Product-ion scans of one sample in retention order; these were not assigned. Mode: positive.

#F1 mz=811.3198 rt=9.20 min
409.1624 1.00
410.1654 0.24
411.1641 0.04
425.1555 0.30
426.1553 0.09

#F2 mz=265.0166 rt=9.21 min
88.0213 0.07
119.0485 0.04
121.0637 0.04
150.0100 0.04
178.0046 1.00
179.0084 0.08
180.0018 0.28
265.0190 0.15

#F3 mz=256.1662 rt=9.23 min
118.0649 0.01
130.0649 0.02
144.0804 0.10
145.0861 0.03
172.0751 0.04
173.0830 0.49
174.0871 0.08
184.0752 0.22
185.0792 0.03
186.0907 0.07
187.0973 0.02
198.0908 0.12
199.0968 0.04
200.1057 0.03
212.1066 0.03
213.1124 0.01
256.1691 1.00

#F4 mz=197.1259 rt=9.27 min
98.0594 0.08
154.0669 0.25
155.0719 0.09
167.0719 0.16
168.0809 0.08
183.0680 1.00
184.0731 0.14
197.1288 0.40

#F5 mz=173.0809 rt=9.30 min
77.0381 0.02
91.0543 0.03
103.0541 0.03
115.0542 0.03
117.0695 0.06
118.0657 0.05
128.0500 0.02
130.0649 0.22
131.0693 0.02
143.0729 0.09
144.0803 0.98
145.0845 0.16
173.0827 1.00

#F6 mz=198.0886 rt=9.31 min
103.0541 0.01
130.0650 0.01
154.0644 0.10
155.0718 0.04
156.0789 0.03
158.0596 0.01
167.0724 0.04
168.0806 0.03
170.0961 0.03
180.0811 0.03
181.0888 0.02
183.0675 0.42
184.0733 0.12
196.0754 0.33
198.0909 1.00

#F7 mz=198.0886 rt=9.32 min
130.0650 0.02
144.0801 0.01
154.0652 0.09
155.0711 0.04
156.0800 0.02
167.0723 0.04
168.0804 0.03
170.0955 0.02
180.0802 0.02
181.0874 0.02
183.0676 0.43
184.0733 0.12
196.0755 0.32
198.0908 1.00

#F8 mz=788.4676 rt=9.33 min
278.1509 1.00
279.1544 0.16
296.1623 0.06
530.3045 0.02
530.8064 0.02
533.3130 0.15
534.3171 0.05

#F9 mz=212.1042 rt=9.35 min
130.0645 0.03
144.0796 0.04
154.0651 0.10
168.0795 0.06
172.0740 0.03
173.0826 0.04
183.0670 0.08
184.0754 0.22
196.0754 0.32
197.0827 0.47
198.0901 0.23
210.0907 0.11
212.1064 1.00

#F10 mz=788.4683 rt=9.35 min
278.1507 1.00
279.1543 0.17
296.1614 0.04
530.3045 0.02
530.8074 0.03
533.3130 0.15
534.3167 0.05

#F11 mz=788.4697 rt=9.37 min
278.1509 1.00
279.1544 0.18
296.1617 0.05
530.8065 0.02
533.3126 0.12
534.3154 0.05

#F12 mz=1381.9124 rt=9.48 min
256.1689 1.00
257.1725 0.17
631.4209 0.19
632.4240 0.07

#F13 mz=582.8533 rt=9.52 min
376.2592 0.07
395.2324 1.00
395.7341 0.53
396.2365 0.14
396.7348 0.04
404.2378 0.67
404.7384 0.30
405.2416 0.07
582.8568 0.70

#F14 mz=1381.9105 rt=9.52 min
256.1688 1.00
257.1722 0.17
631.4207 0.17
632.4240 0.07

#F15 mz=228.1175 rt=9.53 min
207.6060 0.26
208.1079 0.06
216.6115 1.00
217.1129 0.16
225.6160 0.10

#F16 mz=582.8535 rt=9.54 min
376.2609 0.08
395.2325 1.00
395.7350 0.46
396.2351 0.11
396.7355 0.03
404.2383 0.50
404.7401 0.25
405.2403 0.08
582.8586 0.62

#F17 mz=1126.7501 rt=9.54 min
376.2591 1.00
377.2626 0.22
378.2660 0.03
394.2697 0.03
751.5103 0.22
752.5139 0.10
753.5176 0.02

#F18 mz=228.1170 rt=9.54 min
158.0483 0.03
201.5880 0.04
207.6056 0.29
208.1075 0.09
216.6118 1.00
217.1133 0.25
217.6092 0.05
225.6161 0.12

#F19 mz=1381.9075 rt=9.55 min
256.1692 1.00
257.1723 0.17
631.4211 0.17
632.4241 0.07

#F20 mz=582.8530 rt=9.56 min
376.2597 0.08
395.2327 1.00
395.7339 0.47
396.2341 0.16
396.7357 0.03
404.2380 0.59
404.7398 0.30
405.2401 0.08
582.8580 0.70

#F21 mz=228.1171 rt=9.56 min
140.0373 0.18
158.0483 0.14
208.1076 0.38
217.1133 1.00

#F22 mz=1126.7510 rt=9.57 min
376.2592 1.00
377.2624 0.21
378.2649 0.02
394.2692 0.04
751.5093 0.24
752.5132 0.11
753.5189 0.03

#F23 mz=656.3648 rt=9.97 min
175.0155 0.03
224.2370 0.04
270.1844 1.00
270.2419 0.04
271.1881 0.18
331.1299 0.16
387.1923 0.14
388.1961 0.03

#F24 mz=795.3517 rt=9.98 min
409.1740 1.00
410.1762 0.18
411.1941 0.05
795.3593 0.12

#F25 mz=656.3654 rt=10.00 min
175.0154 0.05
270.1849 1.00
270.2424 0.06
271.1875 0.17
275.0682 0.03
331.1314 0.17
332.1319 0.04
387.1932 0.16

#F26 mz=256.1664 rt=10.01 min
130.0648 0.02
144.0805 0.10
145.0874 0.02
172.0753 0.04
173.0832 0.58
174.0874 0.08
184.0753 0.31
185.0788 0.04
186.0910 0.09
187.0975 0.03
198.0910 0.13
199.0977 0.05
200.1061 0.04
212.1067 0.03
256.1690 1.00

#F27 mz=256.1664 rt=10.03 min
130.0651 0.02
144.0803 0.09
145.0865 0.02
172.0754 0.03
173.0830 0.50
174.0876 0.07
184.0751 0.38
185.0787 0.05
186.0908 0.08
187.0972 0.03
198.0907 0.13
199.0975 0.06
200.1059 0.04
212.1065 0.02
256.1690 1.00

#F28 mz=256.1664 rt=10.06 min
118.0651 0.01
130.0644 0.02
144.0805 0.09
145.0868 0.02
172.0750 0.03
173.0830 0.49
174.0874 0.07
184.0751 0.36
185.0787 0.05
186.0907 0.08
187.0974 0.03
198.0908 0.14
199.0975 0.06
200.1060 0.04
212.1067 0.03
256.1691 1.00

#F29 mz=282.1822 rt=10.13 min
107.0853 0.09
135.0804 0.14
144.0791 0.05
173.0826 0.45
174.0869 0.07
184.0750 0.16
198.0914 0.18
282.1847 1.00

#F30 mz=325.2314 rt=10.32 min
167.0598 1.00
168.0633 0.10
185.0708 0.76
186.0744 0.05
195.0539 0.14
213.0652 0.15
268.2631 0.09
280.1434 0.42
281.1464 0.09
325.2352 0.43

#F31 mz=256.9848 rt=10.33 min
133.0519 0.21
138.0101 0.15
144.0804 0.18
150.0101 0.17
165.0209 0.13
166.0050 0.45
167.0125 0.14
173.0830 1.00
174.0873 0.14
176.0130 0.34
177.0206 0.28
178.0081 0.13
183.9711 0.22
184.0752 0.22
196.0157 0.14
198.0912 0.16
210.9823 0.13
211.9896 0.17

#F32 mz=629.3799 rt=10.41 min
95.0858 0.04
109.1010 0.05
123.1166 0.03
238.2527 0.64
239.2558 0.09
284.2233 0.03
284.2581 1.00
285.2617 0.16
346.1330 0.14
348.1302 0.06

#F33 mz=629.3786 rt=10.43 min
81.0704 0.02
83.0857 0.02
95.0856 0.04
109.1008 0.04
238.2524 0.61
239.2558 0.08
284.2581 1.00
285.2610 0.14
346.1335 0.14
348.1313 0.06

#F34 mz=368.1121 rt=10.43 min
274.1793 0.05
296.1615 0.07
332.1383 1.00
333.1424 0.15
334.1365 0.19
368.1147 0.06

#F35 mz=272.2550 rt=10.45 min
83.0856 0.05
97.1008 0.03
159.0672 0.09
160.0715 0.02
172.0748 0.03
173.0829 0.08
174.0871 0.03
184.0751 0.02
226.2518 1.00
227.2554 0.18
270.1841 0.15
272.2572 0.32

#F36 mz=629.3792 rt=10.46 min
81.0703 0.02
95.0858 0.05
109.1011 0.04
226.2523 0.04
238.2524 0.61
239.2553 0.08
272.2570 0.03
284.2576 1.00
285.2604 0.15
346.1334 0.14
347.1355 0.02
348.1284 0.05

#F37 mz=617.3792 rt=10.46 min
226.2523 1.00
227.2554 0.14
272.2004 0.03
272.2577 0.98
273.2610 0.13
346.1329 0.16
347.1357 0.02
348.1304 0.07

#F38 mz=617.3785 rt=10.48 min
226.2520 0.98
227.2556 0.13
272.1996 0.04
272.2574 1.00
273.2605 0.14
346.1326 0.15
347.1358 0.02
348.1304 0.06

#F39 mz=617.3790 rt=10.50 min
226.2523 1.00
227.2562 0.12
272.2001 0.08
272.2577 0.94
273.2615 0.14
346.1327 0.13
347.1368 0.03
348.1303 0.06

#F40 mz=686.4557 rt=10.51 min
107.0854 0.05
119.0851 1.00
120.0883 0.10
135.0800 0.25
136.0829 0.03
226.2523 0.33
227.2559 0.05
272.2007 0.09
272.2585 0.19
273.2621 0.04
281.1386 0.07
415.2097 0.34
416.2140 0.10

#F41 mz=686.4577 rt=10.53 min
107.0852 0.04
119.0854 1.00
120.0886 0.09
129.0544 0.04
135.0801 0.27
136.0844 0.04
226.2526 0.34
227.2562 0.04
272.2000 0.06
272.2580 0.22
281.1379 0.09
340.1887 0.04
415.2113 0.38
416.2156 0.09

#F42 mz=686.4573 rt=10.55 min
85.0280 0.02
107.0852 0.04
119.0855 1.00
120.0884 0.09
129.0546 0.04
135.0803 0.33
136.0832 0.03
226.2522 0.35
227.2558 0.06
272.1988 0.04
272.2585 0.28
273.2612 0.04
281.1378 0.09
415.2108 0.42
416.2150 0.11

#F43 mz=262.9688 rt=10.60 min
155.0602 0.13
156.0672 0.09
164.0261 0.06
190.0287 1.00
191.0350 0.30
192.0265 0.37
193.0330 0.08
197.9870 0.28
199.9837 0.22
200.9899 0.05
224.9978 0.45
226.0050 0.46
226.9958 0.35
228.0026 0.41
260.9746 0.39
262.9714 0.58

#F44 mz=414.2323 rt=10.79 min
91.0541 0.03
107.0855 0.05
119.0853 1.00
120.0883 0.04
133.0646 0.03
135.0804 0.07
329.1724 0.05
396.2267 0.23
397.2301 0.06
414.2356 0.73

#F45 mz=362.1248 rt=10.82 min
81.0710 0.05
164.1063 0.21
184.0152 0.05
279.2309 0.11
362.1280 1.00

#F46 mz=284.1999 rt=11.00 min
118.0650 0.02
130.0650 0.03
144.0805 0.15
145.0867 0.04
172.0753 0.07
173.0847 0.49
174.0873 0.19
184.0752 0.19
185.0796 0.03
186.0908 0.17
187.0974 0.07
198.0909 0.16
199.0969 0.05
200.1062 0.06
212.1066 0.06
213.1127 0.02
214.1218 0.02
284.2022 1.00

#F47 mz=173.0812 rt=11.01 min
103.0547 0.04
115.0540 0.04
117.0698 0.05
118.0655 0.05
130.0647 0.23
131.0697 0.04
143.0719 0.08
144.0803 0.95
145.0835 0.16
158.0593 0.03
173.0827 1.00

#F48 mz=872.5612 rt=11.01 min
306.1823 1.00
307.1856 0.20
324.1930 0.06
586.8690 0.02
589.3763 0.18
590.3784 0.07

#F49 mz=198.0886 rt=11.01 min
154.0649 0.10
155.0704 0.04
167.0730 0.06
168.0798 0.04
183.0676 0.44
184.0727 0.09
196.0753 0.37
198.0909 1.00

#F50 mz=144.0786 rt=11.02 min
91.0538 0.04
103.0546 0.08
115.0538 0.08
117.0572 0.06
128.0494 0.07
130.0647 0.03
142.0656 0.04
144.0805 1.00

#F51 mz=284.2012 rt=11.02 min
118.0650 0.02
130.0650 0.04
144.0804 0.17
145.0866 0.05
172.0753 0.08
173.0851 0.50
174.0874 0.21
184.0753 0.22
185.0796 0.04
186.0909 0.19
187.0974 0.07
198.0909 0.18
199.0969 0.06
200.1063 0.07
212.1066 0.06
213.1128 0.02
214.1218 0.02
284.2025 1.00

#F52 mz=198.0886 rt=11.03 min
130.0650 0.02
154.0649 0.13
155.0708 0.05
167.0732 0.04
168.0797 0.03
180.0818 0.03
181.0871 0.02
183.0675 0.42
184.0735 0.11
196.0755 0.39
198.0913 1.00

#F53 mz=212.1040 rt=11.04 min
154.0664 0.11
168.0811 0.06
173.0822 0.05
183.0687 0.05
184.0757 0.19
196.0754 0.27
197.0834 0.45
198.0894 0.21
210.0910 0.12
212.1066 1.00

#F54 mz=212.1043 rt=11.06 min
154.0649 0.09
173.0840 0.08
183.0682 0.07
184.0757 0.18
196.0753 0.32
197.0825 0.52
198.0906 0.20
210.0907 0.11
212.1065 1.00

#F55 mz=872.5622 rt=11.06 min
306.1830 1.00
307.1863 0.19
324.1943 0.05
586.3663 0.03
586.8699 0.03
589.3765 0.20
590.3788 0.07

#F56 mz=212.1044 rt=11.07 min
144.0825 0.04
154.0656 0.10
173.0831 0.07
183.0692 0.06
184.0753 0.19
185.0803 0.05
196.0754 0.25
197.0832 0.48
198.0905 0.17
210.0917 0.13
212.1070 1.00

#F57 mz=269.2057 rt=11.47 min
98.9838 0.04
159.0666 0.04
173.0828 0.06
269.2083 1.00

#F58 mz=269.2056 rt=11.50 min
98.9838 0.02
159.0672 0.02
173.0825 0.05
269.2079 1.00

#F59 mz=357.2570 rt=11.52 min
296.2946 0.11
297.2983 0.02
357.2609 1.00

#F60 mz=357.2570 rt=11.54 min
296.2950 0.10
297.2987 0.02
357.2611 1.00

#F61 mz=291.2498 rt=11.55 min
89.0598 0.11
133.0860 0.03
151.0954 0.06
174.0864 0.07
175.0898 0.13
176.0925 0.07
288.2253 0.06
289.2258 1.00

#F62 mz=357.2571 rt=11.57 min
296.2947 0.09
297.2986 0.02
357.2612 1.00

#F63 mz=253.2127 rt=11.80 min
144.0806 0.15
173.0831 1.00
184.0757 0.28
186.0923 0.10
198.0912 0.18

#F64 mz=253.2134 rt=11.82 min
144.0799 0.15
172.0761 0.09
173.0830 1.00
184.0751 0.24
186.0912 0.13
198.0914 0.16

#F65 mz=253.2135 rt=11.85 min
95.0851 0.07
97.1010 0.07
99.0808 0.07
144.0802 0.17
173.0830 1.00
184.0752 0.24
186.0912 0.10
198.0923 0.16

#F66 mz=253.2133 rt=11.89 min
144.0808 0.20
172.0742 0.09
173.0833 1.00
184.0748 0.21
186.0918 0.08
198.0908 0.23
212.1062 0.09

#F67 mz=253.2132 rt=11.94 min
113.0954 0.08
144.0802 0.24
173.0829 1.00
184.0749 0.24
186.0908 0.11
198.0915 0.20

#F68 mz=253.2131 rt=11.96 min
113.0958 0.07
144.0806 0.20
173.0826 1.00
184.0751 0.22
186.0894 0.08
198.0901 0.14

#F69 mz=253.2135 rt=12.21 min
144.0817 0.21
173.0832 1.00
184.0761 0.33
186.0909 0.12
198.0903 0.22

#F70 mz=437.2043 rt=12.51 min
167.9965 0.10
177.0014 0.13
186.0068 0.13
195.0121 0.20
204.9804 0.20
217.0532 0.12
222.9908 0.13
235.0631 0.15
253.0740 0.10
261.0431 0.34
270.1011 0.09
279.0535 0.30
279.1060 0.23
297.0639 0.28
298.1320 0.37
307.1374 0.74
335.1165 0.08
437.2082 1.00

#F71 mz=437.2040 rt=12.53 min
167.9964 0.09
177.0017 0.11
186.0067 0.15
195.0117 0.18
204.9801 0.20
217.0526 0.14
222.9909 0.13
235.0634 0.13
251.0747 0.09
253.0741 0.09
261.0425 0.36
270.1005 0.10
279.0532 0.30
279.1063 0.22
297.0642 0.22
298.1316 0.40
307.1371 0.79
437.2076 1.00

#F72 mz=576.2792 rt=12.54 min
149.0230 0.03
186.0066 0.03
195.0124 0.03
214.0383 0.03
223.0433 0.04
242.0695 0.04
251.0747 0.06
261.0427 0.03
279.1061 0.04
298.1318 0.02
301.1402 1.00
302.1439 0.10
307.1375 0.05
437.2075 0.33
437.7093 0.18
438.2105 0.05
483.1323 0.02
539.1951 0.03

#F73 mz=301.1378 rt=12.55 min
173.0828 0.04
174.0868 0.01
186.0908 0.01
260.2007 0.01
261.0428 0.01
301.1401 1.00

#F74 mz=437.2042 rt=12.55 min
167.9962 0.09
177.0016 0.13
186.0069 0.12
195.0119 0.19
204.9803 0.21
217.0530 0.13
222.9911 0.15
235.0633 0.15
251.0751 0.08
253.0742 0.10
261.0429 0.35
270.1008 0.11
279.0531 0.33
279.1056 0.25
297.0640 0.24
298.1321 0.40
307.1375 0.85
437.2077 1.00

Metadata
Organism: Burkholderia
MS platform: impact
Preparation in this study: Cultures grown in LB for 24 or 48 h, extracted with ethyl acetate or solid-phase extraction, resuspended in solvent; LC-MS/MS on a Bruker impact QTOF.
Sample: time: 48 h; medium: LB; extract: ethyl acetate
Data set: Burkholderia trimethoprim LB
Tags: Burkholderia, Trimethoprim
